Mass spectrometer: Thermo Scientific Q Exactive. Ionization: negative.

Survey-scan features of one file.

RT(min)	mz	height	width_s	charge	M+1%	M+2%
7.19	327.959	1.7e5	2	-	-	-
7.19	503.132	1.4e5	3	-	-	-
7.19	554.346	1.0e6	3	1	32	-
7.19	602.345	9.3e5	3	1	31	-
7.19	582.377	7.0e5	3	1	28	-
7.19	476.278	4.9e5	4	1	28	-
7.19	341.170	4.0e5	3	2	41	-
7.19	643.288	4.0e5	4	1	42	-
7.19	117.019	3.7e5	5	-	-	-
7.19	528.308	3.2e5	3	-	-	-
7.19	467.155	2.9e5	3	1	23	-
7.19	297.118	2.8e5	8	-	-	-
7.19	604.318	2.8e5	4	1	62	51
7.19	343.149	2.4e5	4	2	39	-
7.19	513.908	1.6e5	4	-	-	-
7.19	528.285	1.6e5	3	-	-	-
7.19	488.247	1.6e5	3	-	-	-
7.19	580.360	1.6e5	3	-	-	-
7.19	335.152	1.5e5	4	-	-	-
7.19	314.081	1.4e5	4	-	-	-
7.19	446.201	1.4e5	4	-	-	-
7.19	490.264	1.3e5	3	-	-	-
7.19	242.176	1.3e5	4	-	-	-
7.19	327.181	1.2e5	4	-	-	-
7.19	460.216	1.2e5	4	-	-	-
7.19	697.357	1.2e5	2	-	-	-
7.19	356.175	1.2e5	3	-	-	-
7.19	478.227	1.1e5	3	-	-	-
7.20	317.160	3.6e5	4	1	15	-
7.20	478.294	2.9e5	3	-	-	-
7.20	508.340	2.3e5	4	1	34	-
7.20	189.004	2.2e5	4	-	-	-
7.20	504.309	2.0e5	3	-	-	-
7.20	645.303	1.8e5	3	-	-	-
7.20	462.232	1.2e5	3	-	-	-
7.20	144.045	1.2e5	5	-	-	-
7.20	448.216	1.1e5	3	-	-	-
7.20	99.009	1.1e5	10	-	-	-
7.20	142.998	2.5e5	15	-	-	-
7.20	576.286	2.1e5	4	-	-	-
7.20	626.346	1.8e5	3	-	-	-
7.20	327.154	1.4e5	4	-	-	-
7.20	498.262	1.4e5	4	-	-	-
7.20	171.056	1.3e5	3	-	-	-
7.21	410.200	4.1e5	4	1	29	-
7.21	524.298	3.8e5	4	1	37	47
7.21	544.317	3.1e5	4	-	-	-
7.21	568.267	2.7e5	4	1	35	-
7.21	514.659	2.7e5	5	-	-	-
7.21	544.267	2.3e5	4	1	34	-
7.21	582.306	2.0e5	4	-	-	-
7.21	319.176	1.9e5	8	-	-	-
7.21	339.145	1.6e5	3	-	-	-
7.21	201.055	1.4e5	69	-	-	-
7.21	513.918	1.3e5	3	-	-	-
7.21	398.104	1.1e5	6	-	-	-
7.21	271.041	1.1e5	6	-	-	-
7.21	296.617	9.3e5	9	-	-	-
7.21	433.235	2.1e5	4	-	-	-
7.21	208.934	1.9e5	11	-	-	-
7.21	457.236	1.4e5	4	-	-	-
7.21	228.993	1.2e5	6	-	-	-
7.22	595.288	4.1e5	5	1	32	-
7.22	226.996	3.3e5	11	-	-	-
7.22	305.160	2.3e5	7	-	-	-
7.22	260.104	1.8e5	6	-	-	-
7.22	597.305	1.3e5	5	-	-	-
7.22	134.894	1.3e5	9	-	-	-
7.22	496.268	1.2e5	4	-	-	-
7.22	192.066	4.8e5	11	1	16	-
7.22	218.034	1.8e5	49	-	-	-
7.22	331.176	1.3e5	7	-	-	-
7.22	206.082	1.2e5	8	-	-	-
7.23	221.034	6.3e5	59	-	-	-
7.23	224.165	1.3e5	11	-	-	-
7.24	96.970	1.3e5	22	-	-	-
7.25	624.994	1.5e5	24	-	-	-
7.26	578.326	1.5e5	4	-	-	-
7.27	622.997	1.7e5	36	-	-	-
7.28	598.492	1.5e5	51	-	-	-
7.28	140.922	1.1e5	8	-	-	-
7.28	142.918	1.1e5	9	-	-	-
7.29	285.126	2.3e5	7	-	-	-
7.29	597.494	1.8e5	51	-	-	-
7.30	599.490	1.2e5	25	-	-	-
7.31	143.027	1.1e5	11	-	-	-
7.31	141.029	1.2e5	12	-	-	-
7.33	258.921	1.2e5	28	-	-	-
7.33	676.998	1.9e5	8	-	-	-
7.39	530.279	4.6e5	8	-	-	-
7.39	231.077	3.4e5	8	1	14	-
7.39	661.275	3.2e5	7	1	30	-
7.39	70.927	1.2e5	6	-	-	-
7.39	140.922	1.2e5	6	-	-	-
7.39	142.918	1.2e5	6	-	-	-
7.40	100.004	1.4e5	15	-	-	-
7.40	531.282	1.5e5	7	-	-	-
7.42	141.029	1.2e5	7	-	-	-
7.43	946.007	1.3e5	40	-	-	-
7.43	143.027	1.3e5	10	-	-	-
7.43	70.965	1.2e5	10	-	-	-
7.45	178.051	1.4e5	10	-	-	-
7.46	486.495	1.4e5	11	-	-	-
7.46	623.995	2.5e5	51	-	-	-
7.47	596.495	1.8e5	50	-	-	-
7.47	840.666	1.6e5	2	-	-	-
7.47	928.339	1.1e5	5	-	-	-
7.48	123.048	2.3e5	34	-	-	-
7.50	243.062	3.4e5	24	-	-	-
7.50	659.331	2.5e5	33	-	-	-
7.50	198.954	1.8e5	34	-	-	-
7.53	657.334	1.3e5	16	-	-	-
7.54	108.029	3.1e5	47	-	-	-
7.55	326.110	1.9e5	23	-	-	-
7.55	462.286	1.6e5	6	1	32	-
7.55	172.098	1.6e5	13	-	-	-
7.56	498.262	4.2e5	7	1	31	31
7.56	144.030	2.4e5	47	-	-	-
7.56	158.082	2.4e5	29	-	-	-
7.56	874.006	1.5e5	9	-	-	-
7.57	335.171	1.6e5	6	-	-	-
7.58	640.331	1.8e5	32	-	-	-
7.58	872.008	1.5e5	33	-	-	-
7.58	278.476	1.5e5	20	-	-	-
7.59	514.993	2.4e5	50	-	-	-
7.59	838.504	1.8e5	13	-	-	-
7.60	407.989	9.6e5	52	-	-	-
7.60	464.301	6.9e5	7	1	29	-
7.60	412.981	2.1e5	49	-	-	-
7.60	263.628	1.8e5	8	2	45	-
7.60	621.999	1.7e5	50	-	-	-
7.60	944.011	1.6e5	30	-	-	-
7.60	541.495	1.5e5	20	-	-	-
7.60	786.000	1.1e5	26	-	-	-
7.60	695.998	6.9e5	46	-	-	-
7.60	676.333	1.9e5	9	-	-	-
7.60	571.991	1.1e5	50	-	-	-
7.61	500.278	4.4e5	7	1	34	35
7.61	141.029	1.3e5	6	-	-	-
7.62	587.994	1.7e5	11	-	-	-
7.62	137.986	1.4e5	18	-	-	-
7.63	783.670	3.0e5	23	-	-	-
7.63	528.263	2.8e5	8	1	32	-
7.63	925.677	1.4e5	3	-	-	-
7.64	411.317	1.9e5	20	-	-	-
7.64	643.660	1.6e5	10	-	-	-
7.64	249.977	1.4e5	31	-	-	-
7.64	277.129	1.2e5	7	-	-	-
7.64	143.028	1.2e5	3	-	-	-
7.64	70.965	1.2e5	3	-	-	-
7.65	836.008	4.2e5	48	-	-	-
7.65	693.668	1.3e5	24	-	-	-
7.66	678.330	1.5e5	7	-	-	-
7.66	429.650	2.1e5	23	-	-	-
7.66	518.987	2.1e5	28	-	-	-
7.66	802.669	1.6e5	23	-	-	-
7.66	604.331	1.5e5	8	-	-	-
7.67	128.035	9.2e5	47	1	7	-
7.67	447.318	2.4e5	32	-	-	-
7.67	765.337	1.9e5	32	-	-	-
7.67	802.004	1.8e5	24	-	-	-
7.67	392.318	1.5e5	4	-	-	-
7.67	141.029	1.4e5	15	-	-	-
7.67	87.999	1.1e5	17	-	-	-
7.67	801.338	1.5e5	32	-	-	-
7.67	694.333	1.4e5	25	-	-	-
7.67	927.674	1.2e5	4	-	-	-
7.67	927.008	1.1e5	13	-	-	-
7.68	408.654	2.7e5	20	-	-	-
7.69	463.654	3.3e5	21	-	-	-
7.69	604.996	1.6e5	22	-	-	-
7.69	871.343	1.3e5	9	-	-	-
7.70	766.669	1.9e5	16	-	-	-
7.70	836.507	1.6e5	20	-	-	-
7.71	692.669	3.3e5	47	-	-	-
7.71	731.999	2.0e5	17	-	-	-
7.71	872.674	1.7e5	46	-	-	-
7.71	143.027	1.4e5	19	-	-	-
7.72	731.000	1.6e5	4	2	45	-
7.73	438.484	3.8e5	50	-	-	-
7.73	729.336	1.5e5	5	-	-	-
7.73	392.984	1.3e5	12	-	-	-
7.74	224.067	1.2e5	10	-	-	-
7.74	258.055	2.7e5	10	-	-	-
7.74	550.661	2.3e5	30	-	-	-
7.74	945.341	1.3e5	10	-	-	-
7.74	70.927	1.2e5	12	-	-	-
7.74	142.919	1.2e5	9	-	-	-
7.75	490.489	6.5e5	50	-	-	-
7.75	693.335	5.1e5	47	-	-	-
7.75	275.481	4.0e5	51	-	-	-
7.75	587.328	1.5e5	9	-	-	-
7.75	764.672	1.4e5	6	-	-	-
7.75	695.665	1.4e5	25	-	-	-
7.75	732.664	1.1e5	8	-	-	-
7.75	246.991	1.2e5	8	-	-	-
7.76	131.035	1.3e5	68	-	-	-
7.77	445.321	4.8e5	46	-	-	-
7.77	625.992	1.2e5	21	-	-	-
7.77	513.995	3.2e5	50	-	-	-
7.77	326.487	3.1e5	47	-	-	-
7.77	492.486	3.1e5	48	-	-	-
7.77	839.003	3.1e5	24	-	-	-
7.77	515.326	3.1e5	42	1	18	-
7.77	459.993	1.9e5	46	-	-	-
7.77	766.003	1.8e5	10	-	-	-
7.77	570.992	1.8e5	42	-	-	-
7.77	549.996	1.6e5	11	-	-	-
7.77	519.320	1.5e5	30	-	-	-
7.77	623.329	1.4e5	16	-	-	-
7.78	428.319	4.4e5	46	-	-	-
7.78	426.322	3.9e5	36	-	-	-
7.78	588.660	1.8e5	10	-	-	-
7.78	307.974	1.9e5	51	-	-	-
7.79	837.006	3.2e5	37	2	66	-
7.79	873.340	1.7e5	37	-	-	-
7.79	926.342	1.4e5	1	-	-	-
7.79	530.278	1.3e5	7	-	-	-
7.79	786.999	1.3e5	15	-	-	-
7.79	728.670	1.2e5	29	-	-	-
7.80	383.484	8.9e5	50	-	-	-
7.80	517.323	4.9e5	40	-	-	-
7.80	70.965	1.3e5	8	-	-	-
7.80	840.002	3.0e5	47	-	-	-
7.80	329.981	1.3e5	36	-	-	-
7.80	945.009	1.2e5	16	-	-	-
7.81	304.978	2.4e5	50	-	-	-
7.81	479.325	1.9e5	8	-	-	-
7.82	500.321	6.2e5	48	-	-	-
7.82	642.329	2.4e5	23	-	-	-
7.82	803.335	1.4e5	10	-	-	-
7.82	517.989	6.7e5	50	-	-	-
7.82	518.654	2.6e5	37	-	-	-
7.82	409.320	2.5e5	42	-	-	-
7.82	641.663	2.4e5	29	-	-	-
7.82	146.028	2.4e5	12	-	-	-
7.82	439.483	2.3e5	37	-	-	-
7.82	640.997	2.2e5	25	-	-	-
7.82	785.668	2.0e5	15	-	-	-
7.82	730.667	2.0e5	22	-	-	-
7.82	676.333	1.7e5	3	-	-	-
7.82	767.334	1.7e5	15	-	-	-
7.82	694.999	1.5e5	14	-	-	-
7.83	874.671	1.4e5	17	-	-	-
7.83	839.336	2.6e5	41	-	-	-
7.83	586.663	1.4e5	12	-	-	-
7.83	317.162	1.4e5	7	-	-	-
7.84	391.652	1.7e5	12	-	-	-
7.84	498.657	1.5e5	15	-	-	-
7.84	140.923	1.2e5	12	-	-	-
7.84	305.977	7.8e5	51	-	-	-
7.84	515.992	7.6e5	51	-	-	-
7.84	552.659	3.8e5	47	-	-	-
7.84	447.984	1.3e5	34	-	-	-
7.85	434.490	4.1e5	50	-	-	-
7.85	785.002	3.0e5	42	-	-	-
7.85	784.336	3.0e5	17	-	-	-
7.85	274.482	2.6e5	50	-	-	-
7.85	499.989	1.4e5	33	-	-	-
7.85	440.481	1.3e5	9	-	-	-
7.86	353.987	7.6e5	49	-	-	-
7.86	332.478	5.3e5	50	-	-	-
7.86	297.098	2.0e5	7	-	-	-
7.86	178.949	1.8e5	48	-	-	-
7.86	430.316	1.6e5	11	-	-	-
7.86	834.010	1.4e5	27	-	-	-
7.87	176.952	1.7e5	50	-	-	-
7.87	70.926	1.5e5	20	-	-	-
7.87	140.922	1.5e5	22	-	-	-
7.87	142.918	1.5e5	36	-	-	-
7.87	87.946	1.2e5	36	-	-	-
7.87	72.923	1.1e5	37	-	-	-
7.87	875.336	1.1e5	13	-	-	-
7.88	159.085	1.9e5	56	-	-	-
7.88	657.999	2.1e5	5	-	-	-
7.88	835.342	2.0e5	45	-	-	-
7.88	390.987	1.4e5	29	-	-	-
7.89	466.983	3.4e5	51	-	-	-
7.89	764.005	1.2e5	8	-	-	-
7.90	411.983	7.2e5	51	-	-	-
7.90	360.977	1.7e5	49	-	-	-
7.90	781.673	1.5e5	18	-	-	-
7.90	356.483	1.2e5	7	-	-	-
7.90	594.498	1.2e5	16	-	-	-
7.90	110.917	4.9e5	50	-	-	-
7.90	146.967	4.4e5	50	-	-	-
7.90	497.991	1.2e5	13	-	-	-
7.91	385.481	3.6e5	49	-	-	-
7.91	410.651	2.2e5	29	-	-	-
7.91	463.987	8.2e5	51	-	-	-
7.91	381.487	6.8e5	50	-	-	-
7.91	481.988	2.8e5	25	-	-	-
7.91	544.490	1.9e5	38	-	-	-
7.91	70.965	1.6e5	11	-	-	-
7.91	87.999	1.2e5	19	-	-	-
7.92	694.666	6.9e5	48	-	-	-
7.92	380.489	3.1e5	50	-	-	-
7.92	697.995	2.4e5	18	-	-	-
7.92	208.061	2.1e5	8	-	-	-
7.92	458.995	1.9e5	47	-	-	-
7.92	386.480	1.7e5	44	-	-	-
7.92	502.318	1.5e5	17	-	-	-
7.92	622.664	1.1e5	29	-	-	-
7.92	694.001	6.9e5	47	-	-	-
7.92	437.486	6.3e5	50	-	-	-
7.92	491.487	5.0e5	50	-	-	-
7.92	252.973	4.6e5	51	-	-	-
7.92	553.324	3.7e5	45	-	-	-
7.92	481.322	3.5e5	33	-	-	-
7.92	551.327	3.3e5	33	-	-	-
7.92	553.990	3.2e5	42	-	-	-
7.92	730.002	2.5e5	6	-	-	-
7.92	406.990	2.3e5	42	-	-	-
7.92	554.656	2.2e5	8	-	-	-
7.92	464.320	2.2e5	18	-	-	-
7.92	413.980	2.1e5	47	-	-	-
7.92	659.996	2.1e5	11	-	-	-
7.92	333.477	2.0e5	46	-	-	-
7.92	606.993	1.4e5	9	-	-	-
7.92	981.344	1.1e5	8	-	-	-
7.93	461.990	7.5e5	49	-	-	-
7.93	489.490	6.4e5	51	-	-	-
7.93	302.981	5.7e5	50	-	-	-
7.93	516.990	3.6e5	49	-	-	-
7.93	479.991	2.5e5	32	-	-	-
7.93	405.992	2.2e5	49	-	-	-
7.93	589.326	1.4e5	10	-	-	-
7.93	203.042	1.3e5	36	-	-	-
7.93	696.996	1.1e5	15	-	-	-
7.93	428.985	3.3e5	47	-	-	-
7.93	836.673	3.1e5	49	-	-	-
7.93	588.660	1.8e5	7	-	-	-
7.93	493.484	1.7e5	44	-	-	-
7.93	839.502	1.3e5	6	-	-	-
7.94	569.994	1.5e5	8	-	-	-
7.94	483.319	1.4e5	15	-	-	-
7.94	834.676	1.3e5	13	3	113	-
7.94	499.323	1.3e5	16	-	-	-
7.94	141.973	1.1e5	36	-	-	-
7.95	91.967	8.6e5	50	-	-	-
7.95	461.658	2.1e5	14	-	-	-
7.95	482.653	2.0e5	18	-	-	-
7.96	127.943	8.1e5	50	-	-	-
7.96	410.984	6.4e5	50	-	-	-
7.96	496.993	4.6e5	47	-	-	-
7.96	838.671	3.1e5	48	-	-	-
7.96	487.493	3.0e5	50	-	-	-
7.96	443.324	2.4e5	24	-	-	-
7.96	359.978	2.4e5	48	-	-	-
7.96	731.333	1.8e5	31	-	-	-
7.96	782.339	1.8e5	28	-	-	-
7.96	624.661	1.3e5	11	-	-	-
7.96	944.510	1.2e5	5	-	-	-
7.96	384.483	6.5e5	50	-	-	-
7.96	426.987	4.7e5	49	-	-	-
7.96	500.987	4.2e5	47	-	-	-
7.96	658.665	2.2e5	10	-	-	-
7.96	196.973	1.4e5	43	-	-	-
7.96	589.991	1.3e5	32	-	-	-
7.96	143.970	1.2e5	36	-	-	-
7.96	800.007	1.2e5	24	-	-	-
7.97	382.486	9.2e5	50	-	-	-
7.97	460.992	9.0e5	50	-	-	-
7.97	358.980	8.0e5	50	-	-	-
7.97	499.656	7.9e5	43	-	-	-
7.97	497.659	7.0e5	48	-	-	-
7.97	427.653	4.7e5	47	-	-	-
7.97	276.479	4.3e5	48	-	-	-
7.97	352.989	4.0e5	51	-	-	-
7.97	300.984	3.5e5	51	-	-	-
7.97	480.656	3.5e5	38	-	-	-
7.97	443.990	2.9e5	46	-	-	-
7.97	277.478	2.6e5	51	-	-	-
7.97	496.327	2.6e5	23	-	-	-
7.97	519.986	2.3e5	46	-	-	-
7.97	462.323	2.1e5	31	-	-	-
7.97	800.672	1.9e5	7	-	-	-
7.97	568.995	1.9e5	6	-	-	-
7.97	542.493	1.9e5	50	-	-	-
7.97	786.333	1.8e5	11	-	-	-
7.97	545.489	1.3e5	10	-	-	-
7.97	194.976	1.3e5	52	-	-	-
7.97	804.000	1.2e5	19	-	-	-
7.97	768.665	1.1e5	33	-	-	-
7.97	925.011	1.1e5	17	-	-	-
7.97	408.987	7.7e5	50	-	-	-
7.97	695.332	7.0e5	48	1	19	53
7.97	435.489	6.2e5	50	-	-	-
7.97	838.005	5.6e5	49	-	-	-
7.97	488.492	5.3e5	49	-	-	-
7.97	696.663	5.3e5	48	1	15	29
7.97	516.657	5.1e5	37	-	-	-
7.97	445.987	4.5e5	46	-	-	-
7.97	444.655	4.3e5	47	-	-	-
7.97	551.993	4.0e5	30	-	-	-
7.97	837.339	3.5e5	46	-	-	-
7.97	783.005	3.0e5	17	1	37	-
7.97	501.652	2.3e5	42	-	-	-
7.97	543.492	2.3e5	42	-	-	-
7.97	425.656	2.2e5	38	-	-	-
